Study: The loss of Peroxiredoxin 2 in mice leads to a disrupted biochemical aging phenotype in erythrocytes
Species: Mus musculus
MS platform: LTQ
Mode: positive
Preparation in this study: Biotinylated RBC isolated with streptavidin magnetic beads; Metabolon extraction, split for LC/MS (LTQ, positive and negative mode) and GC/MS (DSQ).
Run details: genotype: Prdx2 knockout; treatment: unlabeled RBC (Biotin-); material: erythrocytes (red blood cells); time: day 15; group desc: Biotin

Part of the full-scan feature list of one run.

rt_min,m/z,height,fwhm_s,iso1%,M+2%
4.85,573.0,4.3e4,2,-,-
4.85,526.0,3.5e4,4,22,-
4.85,777.5,3.4e4,3,-,-
4.86,811.1,8.6e4,2,77,-
4.86,565.7,7.9e4,2,-,-
4.86,249.4,2.1e4,2,-,-
4.86,831.9,8.2e4,3,-,-
4.86,824.1,7.2e4,2,-,-
4.86,683.8,7.1e4,2,-,-
4.86,685.0,6.9e4,1,-,-
4.86,603.9,6.3e4,2,-,-
4.86,805.6,6.2e4,4,-,-
4.86,701.2,5.7e4,2,-,-
4.86,706.6,5.7e4,2,-,-
4.86,591.9,5.7e4,2,-,-
4.86,614.4,5.6e4,2,-,-
4.86,850.5,5.1e4,1,-,-
4.86,826.7,3.6e4,2,-,-
4.86,459.4,2.3e4,2,-,-
4.86,713.3,2.3e4,2,-,-
4.86,506.2,2.2e4,2,-,-
4.86,350.1,1.3e4,5,-,-
4.87,719.4,6.2e4,2,-,-
4.87,708.2,5.8e4,1,-,-
4.87,833.5,5.3e4,2,-,-
4.87,727.4,5.2e4,1,-,-
4.87,841.7,5.2e4,2,-,-
4.87,722.8,4.9e4,2,-,-
4.87,597.6,4.6e4,2,-,-
4.87,615.2,4.1e4,2,-,-
4.87,686.9,4.1e4,3,-,-
4.87,663.2,3.2e4,4,-,-
4.87,738.5,2.6e4,3,-,-
4.88,719.9,5.5e4,3,-,-
4.88,734.8,4.5e4,2,-,-
4.88,748.4,3.1e4,2,-,-
4.88,733.8,2.7e4,1,-,-
4.88,119.1,2.6e4,7,-,-
4.88,859.8,2.5e4,2,-,-
4.88,721.6,2.1e4,2,-,-
4.88,458.6,1.4e4,6,-,-
4.88,573.4,1.1e4,2,-,-
4.88,650.2,4.9e4,2,-,-
4.88,647.3,3.1e4,2,-,-
4.88,741.1,2.9e4,3,-,-
4.88,565.5,2.8e4,1,34,-
4.88,564.5,2.6e4,2,-,-
4.88,634.0,1.6e4,5,-,-
4.89,223.1,6.0e4,4,-,-
4.89,609.6,3.3e4,4,-,-
4.89,604.7,1.3e4,3,-,-
4.90,579.8,3.0e4,2,-,-
4.90,446.2,1.7e4,4,-,-
4.90,622.4,1.1e4,4,-,-
4.90,416.3,3.6e4,2,-,-
4.90,640.2,1.8e4,3,-,-
4.90,687.6,1.6e4,2,-,-
4.90,414.0,1.0e4,4,-,-
4.91,341.3,1.6e4,4,-,-
4.91,460.2,1.4e4,6,-,-
4.91,633.0,1.2e4,2,-,-
4.92,255.2,5.2e4,2,-,-
4.92,250.0,3.7e4,2,-,-
4.92,219.1,2.8e4,5,-,-
4.92,242.1,2.7e4,6,-,-
4.92,193.1,2.6e4,11,-,-
4.92,596.4,1.5e4,2,-,-
4.92,201.0,8.9e4,16,-,-
4.92,129.1,6.1e4,95,-,-
4.92,247.2,3.6e4,3,-,-
4.92,526.2,3.0e4,3,-,-
4.92,574.2,2.7e4,2,-,-
4.92,659.1,1.5e4,2,-,-
4.92,365.2,1.4e4,5,-,-
4.93,262.1,5.9e4,4,-,-
4.93,826.7,5.6e4,4,-,-
4.93,227.1,4.9e4,4,-,-
4.93,267.2,4.6e4,2,-,-
4.93,261.3,4.3e4,4,-,-
4.93,824.6,1.9e4,1,-,-
4.93,623.8,1.9e4,4,44,-
4.93,809.0,1.6e4,3,-,-
4.93,663.6,1.4e4,2,-,-
4.93,617.5,1.4e4,4,-,-
4.93,530.2,1.3e4,2,-,-
4.93,482.2,1.2e4,4,-,-
4.94,542.2,8.8e4,2,34,-
4.94,498.2,7.2e4,2,25,-
4.94,503.4,6.5e4,3,37,-
4.94,412.2,3.3e4,7,-,-
4.94,266.1,2.2e4,4,-,-
4.94,476.3,1.8e4,3,-,-
4.94,407.2,1.7e4,4,-,-
4.94,422.2,1.5e4,5,-,-
4.94,547.4,7.9e4,2,32,-
4.94,332.1,6.6e4,2,-,-
4.94,586.3,6.0e4,3,-,-
4.94,235.1,3.5e4,7,-,-
4.94,333.1,3.1e4,2,-,-
4.94,481.1,1.7e4,3,-,-
